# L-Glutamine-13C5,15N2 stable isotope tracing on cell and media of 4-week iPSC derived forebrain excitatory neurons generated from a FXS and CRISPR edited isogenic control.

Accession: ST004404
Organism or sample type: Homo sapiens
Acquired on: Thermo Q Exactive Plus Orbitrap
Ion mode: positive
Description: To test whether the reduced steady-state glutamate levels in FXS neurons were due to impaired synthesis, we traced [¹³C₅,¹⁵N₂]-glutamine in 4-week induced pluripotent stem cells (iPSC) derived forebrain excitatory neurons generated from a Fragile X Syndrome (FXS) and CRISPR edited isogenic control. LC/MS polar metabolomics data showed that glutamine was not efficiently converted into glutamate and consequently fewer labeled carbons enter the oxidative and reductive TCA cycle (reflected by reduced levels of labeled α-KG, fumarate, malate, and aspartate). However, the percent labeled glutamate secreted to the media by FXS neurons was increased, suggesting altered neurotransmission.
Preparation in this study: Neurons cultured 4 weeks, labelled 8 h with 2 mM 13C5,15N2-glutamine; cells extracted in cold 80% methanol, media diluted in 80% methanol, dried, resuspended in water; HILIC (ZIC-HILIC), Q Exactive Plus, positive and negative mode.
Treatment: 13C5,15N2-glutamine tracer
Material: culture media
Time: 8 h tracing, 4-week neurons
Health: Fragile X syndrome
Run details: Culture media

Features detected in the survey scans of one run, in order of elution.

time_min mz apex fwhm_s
10.68 674.096 9.5e4 14
10.68 270.148 8.6e4 26
10.68 993.704 7.6e4 19
10.68 129.139 6.4e4 14
10.68 657.123 6.2e4 16
10.68 651.114 5.6e4 12
10.68 84.064 5.6e4 101
10.70 710.221 6.8e5 16
10.70 709.648 3.9e5 10
10.70 623.194 2.5e5 13
10.70 624.191 2.2e5 13
10.70 621.694 1.8e5 16
10.70 828.757 1.8e5 7
10.70 162.113 1.0e5 37
10.70 170.093 7.4e4 91
10.70 106.053 5.3e4 13
10.70 148.074 3.9e4 19
10.73 709.934 9.9e5 19
10.73 710.078 9.2e5 16
10.73 309.166 5.9e5 16
10.73 828.256 5.2e5 20
10.73 828.422 5.0e5 19
10.73 710.364 4.7e5 17
10.73 309.592 4.3e5 10
10.73 310.090 2.9e5 10
10.73 136.064 2.9e5 66
10.73 308.589 2.6e5 12
10.73 622.184 2.5e5 12
10.73 669.079 2.4e5 13
10.73 621.319 2.3e5 16
10.73 309.087 2.0e5 16
10.73 484.117 2.0e5 13
10.73 827.755 1.8e5 17
10.73 670.078 1.7e5 14
10.73 641.156 1.6e5 19
10.73 671.075 1.6e5 13
10.73 828.924 1.2e5 10
10.73 262.051 1.1e5 13
10.73 676.092 8.6e4 12
10.73 111.075 7.0e4 85
10.73 281.164 6.7e4 20
10.73 168.102 5.7e4 131
10.73 189.123 5.4e4 45
10.73 78.897 5.2e4 9
10.73 235.181 4.3e4 9
10.75 164.128 5.4e5 22
10.75 263.087 2.5e5 12
10.75 640.159 2.1e5 17
10.75 212.087 9.8e4 36
10.75 213.094 7.4e4 89
10.75 314.105 6.0e4 22
10.75 178.036 5.9e4 17
10.75 383.218 5.4e4 7
10.75 215.094 4.9e4 25
10.78 249.072 4.0e5 12
10.78 245.077 1.4e5 10
10.78 212.085 1.0e5 72
10.78 675.094 8.6e4 12
10.78 176.092 7.0e4 169
10.78 170.097 6.4e4 63
10.78 173.165 5.4e4 23
10.78 127.062 5.2e4 82
10.78 536.165 3.8e4 23
10.80 280.169 2.2e5 62
10.80 309.095 8.5e4 16
10.80 712.362 7.6e4 13
10.80 155.107 5.9e4 111
10.80 271.054 5.8e4 7
10.82 99.092 2.2e5 53
10.82 502.999 9.0e4 14
10.82 311.101 6.5e4 23
10.82 142.939 5.9e4 7
10.82 712.505 5.7e4 12
10.82 375.224 5.5e4 7
10.82 173.092 5.5e4 13
10.82 226.180 5.1e4 62
10.82 76.040 5.0e4 35
10.82 548.970 4.9e4 7
10.82 186.961 4.3e4 12
10.82 142.061 4.3e4 10
10.85 485.973 1.4e5 14
10.85 168.069 5.1e4 6
10.85 326.280 4.9e4 56
10.85 222.105 4.4e4 16
10.87 502.002 1.8e5 13
10.87 547.972 7.7e4 16
10.87 257.153 7.0e4 94
10.90 484.976 2.7e5 16
10.90 153.066 1.1e5 74
10.90 321.202 7.1e4 9
10.90 297.057 5.9e4 13
10.90 188.093 5.9e4 42
10.90 106.053 5.4e4 6
10.90 126.078 4.4e4 20
10.90 285.200 4.0e4 14
10.90 328.296 3.6e4 12
10.92 428.275 2.1e5 399
10.92 137.082 1.8e5 118
10.92 278.248 8.7e4 175
10.92 506.959 6.6e4 17
10.94 212.105 5.8e4 10
10.97 236.998 6.3e4 13
10.97 357.934 6.1e4 65
10.97 119.090 5.3e4 69
10.97 198.128 5.0e4 12
10.97 98.985 4.2e4 7
10.97 216.123 4.0e4 12
10.99 243.027 9.1e4 19
10.99 106.053 6.5e4 14
10.99 188.128 6.2e4 130
10.99 345.087 4.3e4 12
10.99 234.149 3.9e4 12
11.02 284.197 2.9e5 224
11.02 127.039 4.8e4 10
11.02 209.154 4.1e4 61
11.02 238.180 4.1e4 25
11.04 322.993 2.4e5 17
11.04 155.093 5.4e4 7
11.04 386.061 5.1e4 13
11.04 400.941 4.6e4 19
11.04 422.952 4.5e4 9
11.04 610.184 4.1e4 7
11.06 341.003 1.3e5 23
11.06 301.147 7.5e4 64
11.06 400.244 5.7e4 79
11.06 524.900 4.6e4 13
11.06 205.086 3.9e4 13
11.09 362.985 2.9e5 25
11.09 298.187 2.3e5 20
11.09 606.085 1.0e5 12
11.09 708.511 6.8e4 123
11.09 440.962 5.0e4 23
11.09 108.045 5.0e4 39
11.09 133.105 4.5e4 35
11.09 143.118 4.3e4 23
11.09 83.050 4.2e4 17
11.11 384.967 2.6e5 22
11.11 444.032 9.8e4 45
11.11 313.176 5.6e4 56
11.11 228.123 4.8e4 22
11.11 101.035 4.3e4 14
11.11 110.097 4.0e4 10
11.14 400.970 8.7e4 19
11.14 212.106 6.0e4 19
11.14 241.184 5.1e4 39
11.16 406.949 9.1e4 33
11.16 216.123 5.1e4 42
11.16 173.092 4.3e4 10
11.18 627.200 6.2e4 9
11.18 239.106 5.9e4 75
11.18 292.142 5.4e4 23
11.18 209.190 3.7e4 13
11.18 97.065 3.7e4 17
11.21 300.984 1.1e5 88
11.21 483.992 1.0e5 19
11.21 187.144 5.0e4 26
11.21 297.916 4.8e4 6
11.21 205.109 3.9e4 19
11.23 358.233 5.0e4 68
11.23 286.958 4.7e4 33
11.26 379.916 6.8e4 79
11.26 380.858 5.9e4 52
11.26 174.149 4.1e4 25
11.26 398.265 4.1e4 13
11.28 127.123 4.9e4 7
11.28 320.218 4.7e4 20
11.28 189.114 3.7e4 19
11.31 218.984 1.4e5 94
11.31 178.108 5.0e4 22
11.31 340.268 4.5e4 33
11.31 306.093 4.4e4 6
11.31 204.124 4.3e4 30
11.31 180.113 4.0e4 10
11.33 300.892 1.3e5 85
11.35 168.069 6.6e4 23
11.35 828.255 5.4e4 14
11.35 189.123 5.3e4 22
11.35 164.107 5.0e4 27
11.35 228.123 5.0e4 26
11.35 111.044 4.4e4 16
11.38 121.076 7.6e4 176
11.38 142.098 6.0e4 90
11.38 181.108 5.5e4 100
11.38 122.060 4.1e4 7
11.38 163.087 4.0e4 20
11.38 198.149 3.8e4 27
11.40 206.190 4.2e4 25
11.40 178.036 4.1e4 17
11.40 330.073 4.1e4 25
11.40 177.091 4.1e4 17
11.40 170.081 3.7e4 25
11.43 369.249 1.8e5 20
11.43 185.129 1.3e5 20
11.43 192.175 4.0e4 33
11.43 178.086 3.8e4 22
11.45 297.916 5.4e4 45
11.45 186.149 4.2e4 27
11.45 200.201 4.1e4 16
11.47 424.102 1.2e5 12
11.47 106.053 5.3e4 14
